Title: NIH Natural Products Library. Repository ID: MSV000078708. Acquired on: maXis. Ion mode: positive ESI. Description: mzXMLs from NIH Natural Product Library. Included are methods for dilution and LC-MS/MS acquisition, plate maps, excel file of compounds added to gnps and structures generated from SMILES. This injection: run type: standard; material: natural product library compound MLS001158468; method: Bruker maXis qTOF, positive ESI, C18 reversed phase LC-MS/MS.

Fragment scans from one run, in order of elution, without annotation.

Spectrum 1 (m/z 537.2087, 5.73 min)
major (> 25 %) at m/z 513.874, 429.389, 415.104, 370.210, 369.188, 355.062, 244.929, 170.968, 137.021, 128.947.

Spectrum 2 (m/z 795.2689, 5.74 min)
major (> 25 %) at m/z 719.979, 607.009, 508.743, 487.028, 365.138, 326.898, 274.888, 263.137, 246.064, 240.936.

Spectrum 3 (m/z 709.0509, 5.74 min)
major (> 25 %) at m/z 538.396, 465.186, 393.204, 299.097, 193.109, 191.120, 177.051, 171.093, 144.154, 130.073.

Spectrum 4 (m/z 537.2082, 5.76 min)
major (> 25 %) at m/z 518.423, 514.880, 366.924, 296.142, 277.100, 227.145, 190.920, 182.952, 155.053, 117.068.

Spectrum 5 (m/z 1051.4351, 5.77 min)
major (> 25 %) at m/z 538.393, 537.394.
minor (≤ 25 %) at m/z 801.997, 711.306, 709.789, 540.400, 539.399, 275.090, 249.152, 231.985.

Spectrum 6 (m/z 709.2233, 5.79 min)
major (> 25 %) at m/z 564.237, 537.399, 482.707, 428.247, 299.122, 289.160, 236.958, 216.926, 190.018, 158.963.

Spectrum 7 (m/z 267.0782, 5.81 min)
major (> 25 %) at m/z 98.984.
minor (≤ 25 %) at m/z 254.054, 253.053, 220.100, 215.927, 208.965, 200.074, 197.065, 185.096, 129.074.

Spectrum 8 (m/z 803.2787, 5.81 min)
major (> 25 %) at m/z 538.394, 537.396.
minor (≤ 25 %) at m/z 577.829, 539.384, 537.472, 438.964, 396.946, 336.660, 289.148, 233.092.

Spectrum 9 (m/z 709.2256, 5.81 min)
major (> 25 %) at m/z 707.423, 457.133, 442.285, 421.204, 333.160, 303.080, 285.132, 226.947, 200.102, 153.049.

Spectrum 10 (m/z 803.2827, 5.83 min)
major (> 25 %) at m/z 539.398, 538.393, 537.393.
minor (≤ 25 %) at m/z 688.032, 457.127, 358.137, 349.172, 290.168, 256.098, 177.022.

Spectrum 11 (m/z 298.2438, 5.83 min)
major (> 25 %) at m/z 261.097, 253.119, 216.074, 206.024, 204.049, 169.048, 158.189, 158.024, 137.018, 107.079.

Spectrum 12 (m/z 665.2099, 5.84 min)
major (> 25 %) at m/z 451.005, 437.219, 436.221, 421.168, 388.188, 386.989, 381.072, 301.081, 266.736, 150.109.

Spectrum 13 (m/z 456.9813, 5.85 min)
major (> 25 %) at m/z 440.127, 439.128, 415.108, 414.118, 413.110, 397.115, 383.062, 357.082, 299.082, 230.140.

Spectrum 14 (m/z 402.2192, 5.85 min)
major (> 25 %) at m/z 283.260.
minor (≤ 25 %) at m/z 315.173, 309.048, 286.272, 285.270, 284.265, 255.885, 220.121, 173.075, 120.105.

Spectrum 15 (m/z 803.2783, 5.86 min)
major (> 25 %) at m/z 538.475, 538.410, 537.382, 535.901, 481.117, 464.006, 457.146, 371.171, 365.096, 276.054.

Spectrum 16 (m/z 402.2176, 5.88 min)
major (> 25 %) at m/z 287.152, 284.262, 283.264, 260.172, 250.111, 247.098, 191.153, 181.070, 147.079, 128.063.

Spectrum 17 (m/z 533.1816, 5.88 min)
major (> 25 %) at m/z 462.280, 457.159, 457.129, 439.961, 413.111, 404.227, 396.018, 319.114, 266.077, 155.085.

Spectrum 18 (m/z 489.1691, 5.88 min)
major (> 25 %) at m/z 482.860, 412.044, 388.674, 378.024, 365.141, 351.997, 335.784, 325.162, 153.045, 109.103.

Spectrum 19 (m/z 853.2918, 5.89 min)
major (> 25 %) at m/z 591.821, 591.124, 538.414, 537.392, 505.060, 457.133, 429.104, 421.188, 394.175, 135.003.

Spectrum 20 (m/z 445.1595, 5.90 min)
major (> 25 %) at m/z 443.337, 426.207, 416.187, 365.148, 364.146, 341.193, 332.071, 259.098, 235.163, 133.079.

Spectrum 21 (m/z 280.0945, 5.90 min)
major (> 25 %) at m/z 225.129, 224.127, 195.086, 165.091, 150.088.
minor (≤ 25 %) at m/z 226.123, 219.752, 158.820, 152.104, 151.098.

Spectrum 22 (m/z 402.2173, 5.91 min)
major (> 25 %) at m/z 317.119, 296.296, 284.280, 283.264, 236.135, 231.094, 202.996, 148.880, 127.116.

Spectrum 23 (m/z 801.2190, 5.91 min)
major (> 25 %) at m/z 537.389, 515.120, 367.156, 283.216, 275.079, 265.963, 243.939.
minor (≤ 25 %) at m/z 596.945, 226.947, 107.963.

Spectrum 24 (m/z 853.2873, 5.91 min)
major (> 25 %) at m/z 779.910, 774.107, 537.386, 526.305, 481.134, 377.131, 337.119, 337.096, 272.918, 164.034.

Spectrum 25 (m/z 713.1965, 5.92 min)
major (> 25 %) at m/z 698.387, 546.220, 479.267, 316.022, 305.114, 297.874, 247.928, 243.945, 197.073, 115.074.

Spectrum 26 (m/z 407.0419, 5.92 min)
major (> 25 %) at m/z 405.177, 387.185, 365.142, 296.159, 295.108, 224.874, 216.079, 198.147, 130.068, 111.879.

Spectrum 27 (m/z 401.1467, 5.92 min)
major (> 25 %) at m/z 318.247, 310.211, 301.105, 297.301, 283.259, 204.160, 155.130, 123.078, 122.034.
minor (≤ 25 %) at m/z 134.094.

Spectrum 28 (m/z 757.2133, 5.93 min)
major (> 25 %) at m/z 638.179, 614.007, 537.431, 372.165, 371.160, 345.363, 298.902, 270.013, 244.129, 156.947.

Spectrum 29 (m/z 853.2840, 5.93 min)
major (> 25 %) at m/z 431.176, 410.373, 398.828, 372.174, 337.106, 315.198, 226.947, 162.072, 161.018, 143.987.

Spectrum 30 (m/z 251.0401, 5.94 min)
major (> 25 %) at m/z 196.055, 195.089, 175.107, 133.066, 128.047, 105.064, 103.055.

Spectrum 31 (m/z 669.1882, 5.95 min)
major (> 25 %) at m/z 537.387, 516.023, 472.403, 472.126, 431.036, 419.216, 407.193, 372.169, 371.165, 288.144.

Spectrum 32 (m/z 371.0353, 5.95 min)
major (> 25 %) at m/z 310.323, 301.063, 283.264, 270.314, 195.053, 176.136, 161.134, 156.091.
minor (≤ 25 %) at m/z 271.031, 219.997.

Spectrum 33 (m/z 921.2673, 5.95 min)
major (> 25 %) at m/z 789.995, 677.972, 538.399, 537.389, 408.187, 407.180.
minor (≤ 25 %) at m/z 678.964, 565.966, 259.982, 175.991.

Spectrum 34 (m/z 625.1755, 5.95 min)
major (> 25 %) at m/z 484.725, 457.142, 407.198, 336.134, 271.149, 259.130, 231.103, 200.099, 192.932, 133.986.

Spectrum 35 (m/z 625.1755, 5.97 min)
major (> 25 %) at m/z 540.277, 513.616, 391.197, 375.199, 371.169, 287.158, 243.125, 215.086, 156.885, 111.042.

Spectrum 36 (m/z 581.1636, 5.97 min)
major (> 25 %) at m/z 579.328, 469.246, 458.227, 424.228, 411.168, 323.255, 315.176, 306.192, 231.972, 183.100.

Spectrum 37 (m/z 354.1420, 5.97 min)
major (> 25 %) at m/z 331.201, 200.126, 200.082, 196.136, 178.123, 165.091, 141.050, 136.113, 105.068, 101.042.

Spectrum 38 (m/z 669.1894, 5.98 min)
major (> 25 %) at m/z 614.056, 537.382, 415.209, 368.821, 312.300, 311.130, 287.142, 251.204, 155.048, 121.016.

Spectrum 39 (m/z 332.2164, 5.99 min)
major (> 25 %) at m/z 240.267.
minor (≤ 25 %) at m/z 241.270, 223.134, 219.039, 202.044, 197.971, 197.109, 152.806, 140.148, 137.011.

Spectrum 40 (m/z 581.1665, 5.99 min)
major (> 25 %) at m/z 490.967, 449.189, 411.854, 384.878, 357.158, 275.228, 247.104, 132.080, 127.035, 125.054.

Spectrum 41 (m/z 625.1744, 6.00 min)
major (> 25 %) at m/z 565.155, 490.108, 415.023, 379.132, 371.171, 357.142, 331.208, 253.943, 132.983, 132.089.

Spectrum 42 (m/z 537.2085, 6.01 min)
major (> 25 %) at m/z 528.467, 466.242, 419.230, 369.226, 311.182, 221.961, 173.070, 155.078, 127.033, 112.052.

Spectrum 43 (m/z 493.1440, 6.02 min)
major (> 25 %) at m/z 475.519, 459.656, 423.180, 405.165, 401.164, 372.166, 357.142, 346.715, 315.208, 300.949.

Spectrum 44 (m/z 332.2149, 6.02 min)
major (> 25 %) at m/z 296.313, 292.087, 243.069, 241.279, 240.268, 226.243, 219.027, 159.116, 147.074.

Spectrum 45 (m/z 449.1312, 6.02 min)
major (> 25 %) at m/z 437.973, 420.180, 406.171, 378.190, 244.129, 215.089, 171.046, 127.034, 111.039, 105.071.

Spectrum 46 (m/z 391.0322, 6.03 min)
major (> 25 %) at m/z 287.186, 244.132, 243.130, 238.895, 227.193, 227.112, 214.109, 187.075, 164.103, 133.068.

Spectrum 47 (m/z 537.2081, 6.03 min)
major (> 25 %) at m/z 371.179, 370.133, 295.208, 291.937, 287.147, 243.125, 227.190, 177.035, 171.090, 127.042.

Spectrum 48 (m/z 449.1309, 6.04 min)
major (> 25 %) at m/z 420.188, 419.182, 402.341, 401.172, 387.156, 367.153, 351.139, 305.030, 218.959, 188.144.

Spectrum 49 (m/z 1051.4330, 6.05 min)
major (> 25 %) at m/z 538.395, 537.394.
minor (≤ 25 %) at m/z 719.320, 690.755, 540.408, 539.405, 539.394, 527.955, 507.258, 459.477.

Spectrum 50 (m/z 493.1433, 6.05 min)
major (> 25 %) at m/z 441.177, 389.075, 379.163, 371.168, 365.136, 357.152, 199.090, 180.102, 171.059, 110.070.

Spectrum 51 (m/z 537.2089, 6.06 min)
major (> 25 %) at m/z 513.274, 390.135, 371.202, 365.134, 343.129, 197.068, 171.041, 135.010, 132.085, 130.064.

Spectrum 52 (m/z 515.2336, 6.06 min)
major (> 25 %) at m/z 431.172, 419.173, 371.173, 351.135, 218.109, 212.162, 143.013, 131.891, 117.047, 115.022.

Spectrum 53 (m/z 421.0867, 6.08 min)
major (> 25 %) at m/z 419.206, 419.173, 399.134, 341.108, 321.141, 310.986, 299.277, 219.098, 197.129, 146.978.

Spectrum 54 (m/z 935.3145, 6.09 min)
major (> 25 %) at m/z 421.233.
minor (≤ 25 %) at m/z 422.235, 419.180, 376.899, 372.173, 371.166, 345.208, 321.141, 146.979, 105.925.

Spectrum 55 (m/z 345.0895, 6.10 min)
major (> 25 %) at m/z 236.992, 186.955, 182.863, 180.939, 163.073, 162.945, 145.061.
minor (≤ 25 %) at m/z 283.257, 240.229, 121.086.

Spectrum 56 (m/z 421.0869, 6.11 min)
major (> 25 %) at m/z 419.195, 321.146, 320.086, 313.264, 221.060, 203.041, 153.018, 146.979.
minor (≤ 25 %) at m/z 366.109, 331.205.

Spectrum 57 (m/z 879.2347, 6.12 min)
major (> 25 %) at m/z 537.389, 366.135, 365.133.
minor (≤ 25 %) at m/z 539.393, 538.407, 374.689, 371.155, 318.262, 289.755, 244.007.

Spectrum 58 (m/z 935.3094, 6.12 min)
major (> 25 %) at m/z 880.247, 547.071, 538.392, 528.907, 421.233, 420.183, 419.177, 372.158, 146.981, 112.079.

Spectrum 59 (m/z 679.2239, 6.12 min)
major (> 25 %) at m/z 637.661, 559.275, 524.112, 371.157, 345.141, 311.053, 308.908, 266.863, 259.954, 128.954.

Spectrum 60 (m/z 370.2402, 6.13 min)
major (> 25 %) at m/z 142.160, 100.110.
minor (≤ 25 %) at m/z 325.338, 283.260, 268.259, 251.078, 202.181, 172.021, 171.015, 101.114.

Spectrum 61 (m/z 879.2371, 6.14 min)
major (> 25 %) at m/z 365.135.
minor (≤ 25 %) at m/z 548.329, 537.392, 442.851, 439.344, 385.163, 371.162, 366.136, 365.363, 340.957.

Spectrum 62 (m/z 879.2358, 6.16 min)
major (> 25 %) at m/z 537.385, 365.133.
minor (≤ 25 %) at m/z 538.395, 397.125, 366.138, 304.919, 238.278, 223.164, 145.042, 105.071.

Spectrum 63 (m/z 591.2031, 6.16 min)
major (> 25 %) at m/z 562.348, 512.296, 420.237, 381.173, 373.215, 373.149, 371.164, 369.280, 253.062, 198.936.

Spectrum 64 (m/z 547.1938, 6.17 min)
major (> 25 %) at m/z 532.538, 530.318, 514.686, 498.351, 442.202, 420.176, 401.168, 371.158, 245.936, 127.074.

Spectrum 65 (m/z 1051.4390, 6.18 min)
major (> 25 %) at m/z 538.394, 537.393.
minor (≤ 25 %) at m/z 540.405, 539.395.

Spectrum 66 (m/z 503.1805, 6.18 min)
major (> 25 %) at m/z 500.045, 467.795, 419.181, 302.146, 302.024, 261.732, 231.064, 220.940, 210.132, 156.945.

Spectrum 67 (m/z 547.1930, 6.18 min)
major (> 25 %) at m/z 545.360, 545.132, 530.332, 513.874, 415.177, 410.974, 371.157, 243.172, 223.075, 206.210.

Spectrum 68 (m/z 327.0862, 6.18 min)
major (> 25 %) at m/z 303.170, 232.950, 205.068, 196.981, 187.224, 186.228, 184.214, 179.963, 160.933, 118.076.

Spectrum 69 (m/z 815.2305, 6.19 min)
major (> 25 %) at m/z 747.304, 636.260, 538.393, 537.396, 501.145, 478.758, 371.162, 327.096, 301.133, 225.059.

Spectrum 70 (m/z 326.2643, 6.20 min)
major (> 25 %) at m/z 324.266, 211.259, 198.106, 187.237, 187.226, 187.219, 186.220, 172.931, 172.120, 126.979.

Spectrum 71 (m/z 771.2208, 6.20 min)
major (> 25 %) at m/z 768.006, 654.141, 522.541, 479.263, 371.160, 357.146, 321.191, 300.270, 243.116, 153.136.

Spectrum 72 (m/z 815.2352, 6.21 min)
major (> 25 %) at m/z 727.438, 685.034, 584.701, 571.803, 538.398, 537.392, 438.865, 429.100, 371.163, 305.204.

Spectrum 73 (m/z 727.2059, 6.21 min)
major (> 25 %) at m/z 701.668, 538.369, 455.233, 435.153, 371.160, 337.146, 311.246, 280.997, 243.118, 183.098.

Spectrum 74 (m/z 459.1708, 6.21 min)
major (> 25 %) at m/z 457.295, 377.228, 344.048, 333.131, 323.227, 265.136, 239.142, 213.260, 154.991, 135.119.

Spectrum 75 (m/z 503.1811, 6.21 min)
major (> 25 %) at m/z 461.151, 437.157, 426.910, 383.150, 366.147, 239.967, 197.040, 176.141, 158.101, 98.964.

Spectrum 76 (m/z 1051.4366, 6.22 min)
major (> 25 %) at m/z 538.397, 537.393.
minor (≤ 25 %) at m/z 539.396, 369.205.

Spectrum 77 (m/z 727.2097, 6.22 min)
major (> 25 %) at m/z 713.706, 560.305, 463.254, 454.889, 435.219, 243.942, 227.124, 199.092, 175.951, 110.030.

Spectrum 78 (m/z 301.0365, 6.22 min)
major (> 25 %) at m/z 286.151, 284.131, 214.911, 212.246, 167.914.
minor (≤ 25 %) at m/z 133.995.

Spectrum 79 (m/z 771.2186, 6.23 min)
major (> 25 %) at m/z 546.205, 541.040, 537.436, 427.884, 392.024, 376.408, 347.916, 331.175, 287.138, 154.966.

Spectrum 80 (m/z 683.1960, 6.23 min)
major (> 25 %) at m/z 598.320, 597.330, 595.127, 552.260, 538.400, 301.139, 200.102, 173.080, 163.003, 155.070.

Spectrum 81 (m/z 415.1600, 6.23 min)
major (> 25 %) at m/z 410.893, 376.312, 376.007, 372.167, 371.163, 313.183, 193.089, 189.163, 140.085, 119.088.

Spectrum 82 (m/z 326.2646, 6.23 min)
major (> 25 %) at m/z 302.024, 278.267, 238.130, 216.981, 194.922, 187.222, 180.952, 172.021, 112.134, 105.070.

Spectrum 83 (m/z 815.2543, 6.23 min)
major (> 25 %) at m/z 538.394, 537.392.
minor (≤ 25 %) at m/z 539.396, 525.315, 302.133, 301.139.

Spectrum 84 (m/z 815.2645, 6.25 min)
major (> 25 %) at m/z 538.398, 537.392.
minor (≤ 25 %) at m/z 539.398, 301.140.

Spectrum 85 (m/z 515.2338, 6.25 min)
major (> 25 %) at m/z 178.968, 143.017, 133.032, 115.022, 105.001.
minor (≤ 25 %) at m/z 513.332, 301.142, 162.037, 137.046, 107.969.

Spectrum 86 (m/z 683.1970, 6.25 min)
major (> 25 %) at m/z 598.358, 597.324, 497.391, 435.211, 421.176, 348.174, 243.116, 230.115, 171.054, 169.089.

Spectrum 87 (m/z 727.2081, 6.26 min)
major (> 25 %) at m/z 641.347, 373.164, 371.169, 304.832, 287.155, 267.051, 245.097, 215.097, 199.098, 187.821.

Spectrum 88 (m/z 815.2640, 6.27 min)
major (> 25 %) at m/z 538.396, 537.392.
minor (≤ 25 %) at m/z 539.396, 301.141.

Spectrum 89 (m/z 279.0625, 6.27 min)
major (> 25 %) at m/z 149.024.
minor (≤ 25 %) at m/z 150.027, 121.027.

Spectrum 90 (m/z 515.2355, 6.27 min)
major (> 25 %) at m/z 372.176, 353.121, 301.144, 161.024, 144.023, 144.010, 143.017, 140.917, 115.021, 105.000.

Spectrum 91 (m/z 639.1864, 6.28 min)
major (> 25 %) at m/z 592.178, 553.297, 331.183, 303.137, 249.214, 243.116, 230.109, 226.956, 171.059, 127.035.

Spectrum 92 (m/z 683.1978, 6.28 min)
major (> 25 %) at m/z 679.468, 441.273, 403.143, 365.149, 343.269, 329.013, 291.264, 243.109, 214.109, 179.013.

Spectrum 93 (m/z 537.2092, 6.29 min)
major (> 25 %) at m/z 387.882, 386.182, 375.208, 374.842, 369.207, 364.871, 300.249, 291.152, 223.098, 128.961.

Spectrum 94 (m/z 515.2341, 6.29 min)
major (> 25 %) at m/z 389.981, 375.158, 373.145, 301.160, 289.995, 153.819, 144.019, 143.014, 115.022, 105.002.

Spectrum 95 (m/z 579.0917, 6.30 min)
major (> 25 %) at m/z 301.139.
minor (≤ 25 %) at m/z 411.143, 409.135, 386.167, 302.145, 242.957, 168.931, 142.935, 133.029, 132.076.

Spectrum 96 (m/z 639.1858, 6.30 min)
major (> 25 %) at m/z 553.313, 427.316, 391.197, 301.138, 271.152, 243.119, 239.206, 233.095, 197.098, 155.069.

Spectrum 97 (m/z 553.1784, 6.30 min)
major (> 25 %) at m/z 551.354.
minor (≤ 25 %) at m/z 551.156, 466.245, 387.259, 298.351, 243.125, 215.091, 199.092, 186.091, 171.066.

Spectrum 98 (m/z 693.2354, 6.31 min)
major (> 25 %) at m/z 653.447, 538.388, 535.766, 479.262, 441.858, 419.179, 413.266, 375.177, 233.180, 158.976.

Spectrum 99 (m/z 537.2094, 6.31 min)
major (> 25 %) at m/z 519.328, 503.880, 405.209, 401.206, 305.170, 277.906, 238.004, 183.071, 128.961, 122.096.

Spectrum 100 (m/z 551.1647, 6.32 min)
major (> 25 %) at m/z 465.250, 425.212, 421.315, 275.149, 211.163, 199.093, 188.819, 171.066, 156.076, 127.033.
